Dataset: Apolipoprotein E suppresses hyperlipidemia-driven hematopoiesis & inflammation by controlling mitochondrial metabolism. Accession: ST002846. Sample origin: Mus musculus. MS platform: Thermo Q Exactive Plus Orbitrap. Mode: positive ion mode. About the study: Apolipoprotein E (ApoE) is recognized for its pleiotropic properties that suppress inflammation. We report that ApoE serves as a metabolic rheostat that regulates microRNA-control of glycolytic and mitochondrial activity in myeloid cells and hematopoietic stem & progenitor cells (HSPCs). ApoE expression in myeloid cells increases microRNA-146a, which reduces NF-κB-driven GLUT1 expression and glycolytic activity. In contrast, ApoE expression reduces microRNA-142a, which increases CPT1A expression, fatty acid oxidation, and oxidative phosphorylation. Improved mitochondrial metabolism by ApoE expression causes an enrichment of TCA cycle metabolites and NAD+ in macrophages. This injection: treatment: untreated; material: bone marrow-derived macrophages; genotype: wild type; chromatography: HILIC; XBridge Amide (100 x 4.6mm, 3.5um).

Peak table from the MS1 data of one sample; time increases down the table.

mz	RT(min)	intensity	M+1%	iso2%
746.9997	9.03	3.0e5	-	-
188.1928	9.03	2.6e5	-	-
66.4442	9.03	2.4e5	-	-
350.9248	9.03	2.3e5	-	-
64.0294	9.03	2.2e5	-	-
146.1650	9.03	2.2e5	-	-
70.8891	9.03	1.5e5	-	-
186.9831	9.05	1.3e6	-	-
75.4437	9.05	1.1e6	-	-
708.9890	9.05	5.9e5	-	-
608.9904	9.05	3.4e5	-	-
75.5561	9.05	2.5e5	-	-
105.0816	9.05	2.4e5	-	-
351.2412	9.05	1.9e5	-	-
64.0044	9.05	1.7e5	-	-
285.0557	9.08	1.4e6	-	-
597.5114	9.08	1.3e6	-	-
164.0292	9.08	3.0e5	-	-
66.4450	9.08	2.7e5	-	-
203.0526	9.11	6.5e5	-	-
392.0275	9.11	2.6e5	-	-
104.0707	9.11	1.6e5	-	-
74.0600	9.13	7.3e5	-	-
106.0863	9.13	2.3e5	-	-
225.0344	9.16	1.3e6	-	-
128.0681	9.16	1.1e6	-	-
351.0192	9.16	9.6e5	-	-
104.9999	9.16	3.5e5	-	-
830.9925	9.19	1.6e6	54	-
66.3326	9.19	1.5e6	-	-
885.0218	9.19	1.1e6	-	-
268.9617	9.19	2.8e5	-	-
104.9635	9.19	2.1e5	-	-
268.9747	9.22	8.3e5	-	-
831.4937	9.22	6.3e5	-	-
187.0242	9.22	6.0e5	-	-
269.0484	9.22	5.8e5	-	-
269.0262	9.22	3.8e5	-	-
469.3282	9.22	3.7e5	-	-
105.0544	9.22	2.6e5	-	-
791.4940	9.22	2.5e5	-	-
351.0762	9.22	2.2e5	-	-
748.9892	9.24	1.6e6	-	-
721.0172	9.24	1.3e6	-	-
433.0352	9.24	1.1e6	-	-
187.0451	9.24	9.6e5	-	-
187.0856	9.24	6.9e5	-	-
105.0312	9.24	6.9e5	-	-
515.0385	9.24	6.9e5	-	-
679.0709	9.24	4.6e5	-	-
764.0215	9.24	3.9e5	-	-
351.2345	9.24	2.9e5	-	-
123.0028	9.24	2.0e5	-	-
105.0216	9.24	1.7e5	-	-
803.0195	9.27	1.5e6	-	-
544.9844	9.27	2.7e5	-	-
224.1853	9.27	2.0e5	-	-
229.0251	9.30	9.4e5	-	-
105.0302	9.30	6.9e5	-	-
432.9795	9.35	9.3e5	-	-
872.4929	9.35	6.2e5	-	-
104.9534	9.35	6.0e5	-	-
596.9599	9.35	5.8e5	-	-
803.5193	9.35	5.7e5	-	-
104.9793	9.35	4.0e5	-	-
89.1121	9.35	2.4e5	-	-
432.6806	9.35	2.2e5	-	-
67.2485	9.38	8.8e5	-	-
186.9030	9.38	6.8e5	-	-
268.8394	9.38	6.2e5	-	-
93.6662	9.38	5.0e5	-	-
108.2497	9.38	4.3e5	-	-
350.7645	9.38	3.0e5	-	-
75.5553	9.38	2.5e5	-	-
707.9879	9.41	1.8e6	-	-
84.5565	9.41	1.3e6	-	-
65.0130	9.41	1.1e6	-	-
749.4903	9.41	8.8e5	-	-
93.6681	9.41	7.9e5	-	-
272.0062	9.41	5.7e5	-	-
128.7505	9.41	3.0e5	-	-
89.1107	9.41	2.3e5	-	-
70.8892	9.41	2.3e5	-	-
70.8885	9.41	2.2e5	-	-
105.0458	9.43	1.0e6	-	-
105.0389	9.46	9.6e5	-	-
544.4840	9.46	6.9e5	-	-
105.0043	9.46	5.4e5	-	-
146.0138	9.46	5.3e5	-	-
64.0694	9.46	2.6e5	-	-
187.2625	9.46	2.4e5	-	-
79.9995	9.46	2.2e5	-	-
64.0020	9.46	1.9e5	-	-
626.4864	9.49	7.2e5	-	-
84.5549	9.49	7.1e5	-	-
187.0268	9.49	6.5e5	-	-
269.0528	9.49	6.4e5	-	-
268.8408	9.49	5.5e5	-	-
187.0889	9.49	5.0e5	-	-
229.1408	9.49	5.0e5	-	-
105.0816	9.49	2.4e5	-	-
105.0545	9.49	2.3e5	-	-
515.5084	9.49	2.2e5	-	-
251.0328	9.49	2.1e5	-	-
266.9540	9.49	2.1e5	-	-
187.0068	9.51	1.1e6	-	-
186.9033	9.51	7.5e5	-	-
188.1922	9.51	2.3e5	-	-
185.8089	9.51	2.3e5	-	-
813.9982	9.51	2.2e5	-	-
63.9974	9.54	6.9e5	-	-
146.0247	9.54	5.4e5	-	-
885.5216	9.54	3.9e5	-	-
145.9558	9.54	1.9e5	-	-
104.9640	9.54	1.6e5	-	-
146.0127	9.57	5.1e5	-	-
690.9915	9.57	4.0e5	-	-
268.9705	9.60	5.3e5	-	-
63.9792	9.60	1.3e5	-	-
556.5099	9.62	7.1e5	-	-
269.1540	9.62	6.3e5	-	-
769.0008	9.65	4.4e5	-	-
104.9994	9.65	3.0e5	-	-
171.1490	9.65	2.9e5	-	-
186.4672	9.65	1.5e5	-	-
515.0476	9.68	8.1e5	-	-
810.0044	9.68	6.1e5	-	-
646.0060	9.68	5.2e5	-	-
611.5225	9.68	5.1e5	-	-
110.0270	9.68	4.1e5	-	-
84.6676	9.68	1.9e5	-	-
775.5279	9.70	1.2e6	-	-
106.0393	9.70	1.1e6	-	-
399.9998	9.70	9.3e5	-	-
482.0031	9.70	7.0e5	-	-
709.0410	9.70	5.4e5	-	-
791.0434	9.70	4.2e5	-	-
235.9940	9.73	1.4e6	-	-
545.0374	9.73	8.1e5	-	-
187.0093	9.73	8.0e5	-	-
269.0220	9.73	7.1e5	-	-
104.9981	9.73	6.0e5	-	-
449.9817	9.73	5.4e5	-	-
146.0249	9.73	4.8e5	-	-
104.9801	9.73	4.6e5	-	-
203.9728	9.73	3.7e5	-	-
260.9284	9.73	2.5e5	-	-
153.9908	9.76	1.8e6	-	-
317.9965	9.76	1.4e6	-	-
693.5246	9.76	8.6e5	-	-
105.0046	9.76	5.6e5	-	-
728.0047	9.76	5.0e5	-	-
146.0139	9.76	4.9e5	-	-
348.1000	9.76	3.5e5	-	-
557.0116	9.76	3.3e5	-	-
640.4979	9.76	2.2e5	-	-
271.0634	9.76	2.0e5	-	-
64.0023	9.76	1.9e5	-	-
159.1126	9.76	1.9e5	-	-
433.3285	9.76	1.8e5	-	-
266.9563	9.76	1.8e5	-	-
104.9885	9.79	1.8e6	-	-
175.0452	9.79	8.1e5	-	-
776.9884	9.79	7.9e5	-	-
857.5298	9.79	7.5e5	62	-
564.0057	9.79	6.5e5	-	-
204.9675	9.79	5.3e5	-	-
288.0747	9.79	5.1e5	-	-
668.0581	9.79	4.6e5	-	-
119.0579	9.79	4.3e5	-	-
776.0279	9.79	3.8e5	-	-
532.9803	9.79	2.7e5	-	-
545.0184	9.79	2.4e5	-	-
332.0386	9.81	1.4e6	-	-
310.0567	9.81	1.2e6	-	-
734.5269	9.81	1.2e6	-	-
414.0411	9.81	1.1e6	-	-
652.5243	9.81	1.1e6	-	-
816.5289	9.81	9.1e5	61	-
496.0448	9.81	7.3e5	-	-
367.9784	9.81	6.2e5	-	-
504.0530	9.81	5.6e5	-	-
851.0028	9.81	4.9e5	-	-
578.0475	9.81	3.7e5	-	-
368.9731	9.81	3.1e5	-	-
763.5005	9.81	3.0e5	-	-
612.0238	9.81	2.6e5	-	-
769.5027	9.81	2.3e5	-	-
192.0148	9.81	2.1e5	-	-
79.0290	9.81	1.9e5	-	-
872.0430	9.84	1.5e6	-	-
340.0463	9.84	1.1e6	-	-
258.0434	9.84	9.7e5	-	-
105.0470	9.84	6.2e5	-	-
186.9639	9.84	4.9e5	-	-
268.9456	9.84	4.4e5	-	-
586.0551	9.84	4.3e5	-	-
613.9867	9.84	3.1e5	-	-
313.9988	9.84	2.8e5	-	-
86.0963	9.84	2.0e5	-	-
244.0454	9.84	1.9e5	-	-
266.0974	9.87	1.4e6	-	-
136.0481	9.87	1.2e6	-	-
170.0325	9.87	1.1e6	-	-
422.0495	9.87	7.0e5	-	-
269.1582	9.87	6.5e5	-	-
674.9716	9.87	4.7e5	-	-
694.0267	9.87	4.3e5	-	-
147.0159	9.87	4.2e5	-	-
450.9769	9.87	3.2e5	-	-
681.4972	9.87	3.1e5	-	-
202.1804	9.87	2.8e5	-	-
596.9601	9.89	5.0e5	-	-
667.5293	9.89	3.7e5	-	-
351.2402	9.89	3.0e5	-	-
282.0718	9.89	2.2e5	-	-
105.0814	9.89	2.1e5	-	-
186.9839	9.92	1.4e6	-	-
820.0517	9.92	9.3e5	-	-
269.0263	9.92	4.4e5	-	-
187.0113	9.92	4.2e5	-	-
708.5297	9.92	3.9e5	-	-
790.5302	9.92	3.4e5	-	-
474.0062	9.92	3.0e5	-	-
122.9644	9.92	2.6e5	-	-
626.5279	9.92	2.6e5	-	-
180.0037	9.92	2.4e5	-	-
695.9885	9.92	2.4e5	-	-
187.1780	9.92	2.0e5	-	-
574.0444	9.95	1.7e6	-	-
656.0469	9.95	1.4e6	19	-
120.0655	9.95	9.6e5	-	-
63.9978	9.95	5.7e5	-	-
104.9545	9.95	5.3e5	-	-
749.5300	9.95	5.1e5	-	-
81.9878	9.95	4.9e5	-	-
187.0212	9.95	2.8e5	-	-
74.0964	9.95	1.9e5	-	-
432.6824	9.95	1.7e5	-	-
738.0499	9.98	8.8e5	-	-
286.9702	9.98	8.0e5	-	-
268.8390	9.98	7.1e5	-	-
436.0121	9.98	5.4e5	-	-
831.9924	9.98	4.0e5	-	-
777.9927	9.98	3.5e5	-	-
831.5326	9.98	3.0e5	-	-
166.0169	9.98	2.4e5	-	-
612.9834	10.00	1.5e6	-	-
585.4848	10.00	8.9e5	-	-
858.9897	10.00	4.8e5	-	-
500.9916	10.00	4.1e5	-	-
98.0576	10.00	4.0e5	-	-
810.5035	10.00	3.0e5	-	-
146.9803	10.00	2.0e5	-	-
67.2484	10.03	8.6e5	-	-
268.9705	10.03	6.1e5	-	-
392.0272	10.03	2.3e5	-	-
171.1490	10.03	2.1e5	-	-
62.4864	10.03	1.8e5	-	-
63.9099	10.03	1.6e5	-	-
269.0179	10.06	1.3e6	-	-
694.9854	10.06	1.0e6	-	-
433.0290	10.06	8.7e5	-	-
351.0301	10.06	5.8e5	-	-
205.0444	10.06	5.6e5	-	-
309.0296	10.06	3.6e5	-	-
679.0709	10.06	3.6e5	-	-
409.9630	10.06	2.8e5	-	-
66.4446	10.06	2.8e5	-	-
600.0178	10.08	4.9e5	-	-
846.0244	10.08	2.8e5	-	-
203.9776	10.08	2.8e5	-	-
173.1285	10.08	1.7e5	-	-
285.9759	10.11	7.0e5	-	-
268.9663	10.11	5.1e5	-	-
573.9919	10.11	4.8e5	-	-
177.0135	10.11	4.5e5	-	-
872.9924	10.11	2.8e5	-	-
268.9507	10.14	5.8e5	-	-
186.9675	10.14	5.7e5	-	-
146.0138	10.14	5.6e5	-	-
104.9798	10.14	5.1e5	-	-
777.0252	10.14	2.6e5	-	-
350.9788	10.17	1.8e6	-	-
543.9821	10.17	1.8e6	-	-
354.0767	10.17	1.3e6	-	-
332.0952	10.17	1.1e6	-	-
67.2485	10.17	9.6e5	-	-
518.0829	10.17	9.0e5	-	-
436.0800	10.17	8.6e5	-	-
186.9035	10.17	8.1e5	-	-
600.0856	10.17	7.6e5	-	-
682.0873	10.17	5.4e5	-	-
87.7490	10.17	5.4e5	-	-
368.9730	10.17	4.2e5	-	-
210.0171	10.17	4.0e5	-	-
350.7670	10.17	3.5e5	-	-
310.1134	10.17	3.5e5	-	-
187.2626	10.17	3.0e5	-	-
846.0926	10.17	2.8e5	-	-
105.0385	10.19	7.0e5	-	-
244.0791	10.19	5.0e5	-	-
664.9966	10.19	3.2e5	-	-
76.4792	10.19	1.6e5	-	-
105.0305	10.22	6.3e5	-	-
269.1541	10.25	6.2e5	-	-
515.0387	10.25	5.3e5	-	-
790.9916	10.25	3.6e5	-	-
604.5153	10.25	3.0e5	-	-
351.2346	10.25	2.7e5	-	-
268.9789	10.27	1.7e6	-	-
612.0202	10.27	1.6e6	20	-
694.0234	10.27	1.4e6	-	-
776.0257	10.27	8.6e5	-	-
544.0343	10.27	8.5e5	-	-
768.5189	10.27	8.0e5	-	-
809.5214	10.27	4.6e5	-	-
469.3283	10.27	4.3e5	-	-
772.9955	10.27	2.5e5	-	-
727.5167	10.30	8.8e5	-	-
708.0376	10.30	7.5e5	-	-
350.9721	10.30	6.0e5	-	-
858.0280	10.30	5.5e5	-	-
531.9853	10.30	4.6e5	-	-
686.5174	10.30	3.2e5	-	-
64.0215	10.33	4.3e5	-	-
645.5171	10.33	3.7e5	-	-
161.0296	10.33	2.4e5	-	-
123.0028	10.33	2.4e5	-	-
104.9960	10.36	1.8e6	-	-
295.0143	10.36	4.3e5	-	-
804.0380	10.38	1.1e6	62	-
773.1101	10.38	6.2e5	-	-
191.0293	10.38	5.6e5	-	-
64.0346	10.38	5.6e5	-	-
377.0171	10.38	3.5e5	-	-
582.9942	10.38	3.1e5	-	-
105.0544	10.38	1.9e5	-	-
232.0666	10.41	7.2e5	-	-
221.0186	10.41	6.3e5	-	-
848.0638	10.41	6.0e5	-	-
724.0583	10.41	5.4e5	-	-
687.1015	10.41	4.8e5	-	-
587.0061	10.41	4.8e5	-	-
359.0910	10.41	4.7e5	-	-
640.0334	10.44	1.1e6	48	-
684.5584	10.44	1.1e6	54	-
561.5557	10.44	1.0e6	-	-
766.5607	10.44	9.2e5	-	-
520.5541	10.44	8.7e5	57	-
523.0974	10.44	7.6e5	-	-
530.1457	10.44	7.3e5	-	-
681.0366	10.44	6.7e5	103	-
302.0740	10.44	6.5e5	-	-
599.0340	10.44	6.4e5	76	-
886.0411	10.44	5.2e5	-	-
605.1007	10.44	5.2e5	-	-
628.0065	10.44	5.2e5	-	-
280.0760	10.44	4.7e5	-	-
769.1044	10.44	3.8e5	-	-
207.0141	10.44	3.8e5	-	-
522.5759	10.44	3.5e5	-	-
806.0613	10.44	3.3e5	-	-
148.0344	10.44	3.2e5	-	-
776.1546	10.44	2.7e5	-	-
171.0764	10.44	2.5e5	-	-
159.1127	10.44	2.1e5	-	-
186.9271	10.44	1.9e5	-	-
722.0363	10.46	1.6e6	46	-
207.2067	10.46	1.1e6	-	-
441.0941	10.46	7.1e5	-	-
694.1496	10.46	4.4e5	-	-
295.0250	10.46	3.1e5	-	-
851.1062	10.46	2.4e5	-	-
70.0218	10.46	1.5e5	-	-
772.1079	10.49	1.6e6	-	-
602.5567	10.49	1.5e6	-	-
854.1112	10.49	1.4e6	36	-
725.5607	10.49	1.3e6	-	-
643.5585	10.49	1.1e6	43	-
449.6445	10.49	9.0e5	-	-
763.0360	10.49	8.9e5	82	-
378.0685	10.49	8.9e5	-	-
612.1483	10.49	7.7e5	-	-
669.0080	10.49	7.2e5	-	-
558.0308	10.49	6.0e5	-	-
845.5398	10.49	5.6e5	-	-
198.9745	10.49	4.6e5	-	-
187.0259	10.49	4.6e5	-	-
553.1692	10.49	4.1e5	-	-
408.6430	10.49	4.1e5	-	-
563.5776	10.49	4.0e5	51	-
645.5790	10.49	3.9e5	-	-
104.0707	10.49	3.8e5	-	-
726.0627	10.49	3.5e5	-	-
768.5827	10.49	3.5e5	-	-
517.0306	10.49	2.5e5	-	-
192.0374	10.49	2.1e5	-	-
701.1991	10.52	6.6e5	-	-
848.5632	10.52	6.5e5	71	-
